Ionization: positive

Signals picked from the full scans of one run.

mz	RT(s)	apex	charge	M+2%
100.018	596	9.1e0	-	-
100.511	597	2.3e1	-	-
117.965	597	8.1e0	-	-
223.980	597	7.1e0	-	-
101.009	598	6.4e0	-	-
112.962	599	1.7e1	-	-
159.968	600	1.2e1	-	-
140.996	600	1.1e1	-	-
128.956	600	3.8e1	-	-
139.990	601	3.1e1	-	-
142.991	601	1.0e1	-	-
184.979	602	1.6e1	-	-
101.071	602	5.3e0	-	-
111.524	602	1.8e1	-	-
114.970	602	1.1e1	-	-
126.953	602	7.1e0	-	-
102.097	602	6.1e0	-	-
100.021	603	7.6e0	-	-
130.970	604	3.9e1	-	-
117.967	604	9.3e0	-	-
186.958	606	3.5e1	-	-
139.023	606	9.1e0	-	-
184.984	606	1.8e1	-	-
102.098	607	8.1e0	-	-
165.983	607	7.1e0	-	-
361.284	607	6.1e0	-	-
415.194	608	2.8e1	-	-
135.123	608	8.6e0	-	-
126.964	608	7.4e0	-	-
110.021	609	3.4e1	-	-
143.960	609	1.5e1	-	-
159.968	609	1.1e1	-	-
101.075	609	6.2e0	-	-
130.968	609	3.7e1	-	-
318.283	609	1.2e1	-	-
112.962	610	1.2e1	-	-
114.019	610	1.0e1	-	-
113.969	611	5.3e1	-	-
199.984	611	7.1e0	-	-
130.005	611	8.1e0	-	-
